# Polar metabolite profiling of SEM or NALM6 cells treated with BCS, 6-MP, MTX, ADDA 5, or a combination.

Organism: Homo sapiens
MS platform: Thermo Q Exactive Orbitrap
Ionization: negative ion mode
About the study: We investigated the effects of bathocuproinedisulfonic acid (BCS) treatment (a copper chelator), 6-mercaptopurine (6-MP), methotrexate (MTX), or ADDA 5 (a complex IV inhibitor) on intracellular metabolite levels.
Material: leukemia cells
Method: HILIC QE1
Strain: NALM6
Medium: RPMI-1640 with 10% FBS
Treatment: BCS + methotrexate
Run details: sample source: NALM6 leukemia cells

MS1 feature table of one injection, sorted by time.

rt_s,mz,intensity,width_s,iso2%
259,310.977,1.7e6,14,-
259,258.024,1.4e6,6,-
259,246.970,1.4e6,5,-
260,261.668,2.3e6,8,-
260,626.953,2.1e6,5,-
263,261.660,1.9e6,8,-
264,258.032,1.4e6,6,-
265,277.996,6.3e6,11,-
265,257.960,4.5e6,8,-
265,225.997,3.4e6,12,-
265,164.018,2.9e6,24,-
265,366.971,1.2e6,14,-
265,302.015,9.4e5,8,-
266,641.945,6.0e6,3,-
266,278.984,4.9e6,5,-
266,382.965,2.9e6,13,-
267,228.997,4.3e6,11,-
267,246.985,3.8e6,10,-
267,234.970,3.7e6,11,-
267,258.008,3.4e6,6,-
267,258.091,3.3e6,11,-
267,812.921,3.3e6,6,-
267,88.105,3.2e6,21,-
267,220.974,2.7e6,10,-
267,233.977,2.7e6,10,-
267,257.952,2.2e6,12,-
267,237.977,1.6e6,6,-
268,278.999,1.5e6,10,-
270,394.753,1.4e6,10,-
270,262.989,6.4e6,5,-
270,154.963,5.7e6,22,-
270,198.002,4.2e6,11,-
270,200.013,3.4e6,8,-
270,129.020,3.1e6,6,-
270,394.923,3.1e6,5,-
270,91.727,3.0e6,51,-
270,307.009,2.4e6,5,-
270,147.015,1.8e6,6,-
272,151.981,6.8e6,13,-
272,217.982,2.1e6,21,-
273,257.870,2.3e6,19,-
273,256.974,3.6e6,10,-
273,261.991,3.1e6,5,-
273,244.008,1.8e6,4,-
275,322.980,5.3e6,3,-
275,426.955,4.2e6,4,-
275,399.959,5.6e5,5,-
276,321.985,6.7e6,6,-
276,234.970,6.6e6,10,-
276,228.008,2.2e6,11,-
276,306.962,2.1e6,8,-
276,395.016,2.0e6,10,-
276,302.015,1.4e6,8,-
276,426.939,1.3e6,5,-
278,261.974,6.6e6,8,-
278,171.015,6.6e6,25,-
278,185.969,5.5e6,17,-
278,257.960,5.3e6,11,-
278,398.968,5.2e6,12,-
278,214.987,5.0e6,22,-
278,229.959,4.9e6,11,-
278,208.974,4.7e6,11,-
278,257.872,4.1e6,14,-
278,232.993,4.1e6,13,-
278,256.974,3.7e6,10,-
278,236.969,3.5e6,10,-
278,235.978,3.2e6,10,-
278,173.007,3.1e6,6,-
278,229.016,2.7e6,14,-
278,259.963,2.5e6,10,-
278,243.990,2.4e6,9,-
278,310.978,2.2e6,7,-
278,352.981,1.8e6,11,-
278,259.966,1.3e6,6,-
280,189.992,6.8e6,11,-
280,395.000,6.2e6,10,-
280,98.743,6.1e6,24,-
280,258.004,6.0e6,12,-
280,228.997,5.4e6,10,-
280,307.004,5.2e6,6,-
280,82.996,4.3e6,14,-
280,78.906,4.2e6,10,-
280,395.008,4.1e6,6,-
280,202.987,3.9e6,14,-
280,307.000,3.8e6,6,-
280,258.096,3.2e6,5,-
280,277.990,3.0e6,6,-
280,243.985,3.0e6,7,-
280,395.995,3.0e6,11,-
280,184.023,2.8e6,14,-
280,189.979,2.7e6,8,-
280,220.973,2.5e6,5,-
280,176.984,1.9e6,16,-
280,310.987,6.1e5,6,-
281,306.971,2.3e6,11,-
281,175.010,7.1e6,13,-
281,171.988,7.0e6,17,-
281,135.986,6.9e6,11,-
281,225.997,5.8e6,5,-
281,398.956,5.8e6,8,-
281,306.967,5.0e6,10,-
281,188.984,4.4e6,24,-
281,174.002,3.3e6,27,-
281,197.481,3.3e6,11,-
281,168.046,3.1e6,11,-
281,394.758,3.0e6,6,-
281,201.997,2.8e6,10,-
281,124.987,2.7e6,8,-
281,174.015,2.6e6,11,-
281,395.181,2.5e6,8,-
281,94.996,2.4e6,6,-
281,177.002,2.0e6,10,-
281,244.008,1.9e6,6,-
282,226.009,2.5e6,13,-
282,247.978,2.4e6,10,-
282,261.668,1.7e6,6,-
283,153.993,5.2e6,10,-
283,234.985,4.8e6,10,-
283,139.985,4.5e6,13,-
283,155.976,4.3e6,14,-
283,197.977,4.2e6,8,-
283,258.092,4.1e6,5,-
283,333.043,4.1e6,6,-
283,257.956,3.8e6,8,-
283,246.985,3.6e6,11,-
283,126.986,3.1e6,18,-
283,154.996,2.6e6,8,-
283,192.979,2.3e6,13,-
283,98.991,1.7e6,8,-
283,257.951,1.5e6,3,-
283,286.972,1.4e6,11,-
283,305.979,1.1e6,12,-
284,436.046,2.8e6,11,-
284,413.084,1.6e6,10,-
284,307.009,1.0e6,8,-
284,164.989,4.2e6,18,-
284,232.986,3.0e6,13,-
284,272.003,3.0e6,15,-
284,257.868,2.7e6,6,-
284,395.175,2.0e6,6,-
284,219.982,1.7e6,6,-
284,257.876,7.2e5,7,-
286,303.007,7.4e5,10,-
286,184.961,7.1e5,6,-
287,812.920,5.7e6,8,-
287,382.966,4.0e6,12,-
287,594.979,3.7e6,5,-
287,290.991,2.2e6,6,-
287,255.234,1.5e6,15,-
287,382.985,1.3e6,10,-
287,395.941,8.3e5,7,-
287,352.991,6.6e5,3,-
289,277.944,4.8e6,3,-
289,492.933,3.3e6,6,-
289,426.955,1.4e6,6,-
289,460.960,1.2e6,3,-
289,167.005,5.7e6,13,-
289,416.948,3.2e6,10,-
289,123.015,2.9e6,10,-
289,351.012,2.6e6,19,-
289,123.009,2.0e6,40,-
289,94.981,1.9e6,16,-
289,183.971,1.7e6,10,-
289,85.004,1.5e6,67,-
289,263.998,7.8e5,7,-
289,365.975,7.0e5,3,-
289,283.265,6.7e5,16,-
289,230.009,6.4e5,6,-
289,259.018,5.4e5,8,-
289,286.972,4.5e5,5,-
290,367.007,1.7e6,16,-
290,274.001,1.5e6,12,-
290,372.958,4.9e5,5,-
291,213.982,6.5e6,48,-
291,137.105,5.3e6,14,-
291,135.030,2.7e6,27,-
291,154.981,2.1e6,22,-
291,185.987,1.9e6,16,-
291,170.010,1.8e6,34,-
291,192.030,7.3e5,13,-
291,167.989,5.6e5,21,-
291,258.999,5.3e5,5,-
291,201.041,4.5e5,21,-
292,128.035,5.6e6,24,-
292,586.993,3.5e6,16,-
292,229.083,1.1e6,5,-
292,286.920,8.7e5,5,-
292,322.981,8.1e5,30,-
292,321.002,6.7e5,8,-
292,80.965,6.4e5,6,-
292,593.982,5.3e5,5,-
292,83.014,4.6e5,10,-
294,99.009,1.2e6,10,-
295,347.043,4.1e6,12,-
295,167.994,2.0e6,21,-
295,346.047,9.2e5,11,-
295,295.885,8.7e5,4,-
295,245.048,6.6e5,4,-
295,297.883,6.2e5,5,-
295,154.996,4.8e5,6,-
